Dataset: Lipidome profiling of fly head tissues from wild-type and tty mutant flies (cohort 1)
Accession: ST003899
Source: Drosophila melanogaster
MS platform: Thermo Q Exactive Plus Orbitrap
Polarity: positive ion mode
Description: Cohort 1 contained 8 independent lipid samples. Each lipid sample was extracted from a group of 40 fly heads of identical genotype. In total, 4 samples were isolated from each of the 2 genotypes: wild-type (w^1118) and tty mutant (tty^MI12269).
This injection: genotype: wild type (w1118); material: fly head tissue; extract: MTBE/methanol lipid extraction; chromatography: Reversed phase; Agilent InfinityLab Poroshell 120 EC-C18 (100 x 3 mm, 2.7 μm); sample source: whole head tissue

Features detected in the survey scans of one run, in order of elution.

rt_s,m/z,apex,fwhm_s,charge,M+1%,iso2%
867,860.272,9.4e4,11,1,74,-
867,379.336,8.7e4,11,-,-,-
867,365.320,8.1e4,13,-,-,-
867,957.580,8.1e4,9,-,-,-
868,600.520,5.9e5,11,-,-,-
868,616.565,1.4e5,12,-,-,-
868,542.587,1.1e5,12,-,-,-
868,569.514,1.1e5,10,-,-,-
868,768.634,1.1e5,16,-,-,-
868,748.641,9.8e4,9,-,-,-
868,435.456,9.5e4,19,-,-,-
868,677.555,6.6e4,5,-,-,-
868,383.204,4.5e5,62,-,-,-
868,698.536,4.0e5,10,-,-,-
868,425.341,2.4e5,10,1,43,-
868,845.710,1.6e5,10,-,-,-
868,656.562,1.4e5,9,-,-,-
868,639.539,1.4e5,14,-,-,-
868,695.702,1.3e5,11,1,65,-
868,416.374,1.3e5,48,-,-,-
868,739.628,1.3e5,15,-,-,-
868,747.609,1.3e5,13,-,-,-
868,407.283,1.3e5,60,-,-,-
868,617.587,1.2e5,13,-,-,-
868,719.596,1.1e5,11,-,-,-
868,843.667,1.0e5,13,-,-,-
868,493.498,9.4e4,18,-,-,-
868,762.618,9.2e4,6,-,-,-
868,753.613,7.8e4,5,-,-,-
868,524.540,7.4e4,21,-,-,-
868,797.586,6.2e4,5,-,-,-
869,633.485,2.4e5,9,1,38,-
869,707.597,2.1e5,9,1,54,-
869,790.655,1.1e5,17,-,-,-
869,765.643,1.1e5,24,-,-,-
869,745.594,8.3e4,8,-,-,-
869,744.635,7.3e4,6,-,-,-
869,353.175,6.4e4,11,-,-,-
869,495.441,7.7e4,23,-,-,-
870,638.536,3.1e5,13,-,-,-
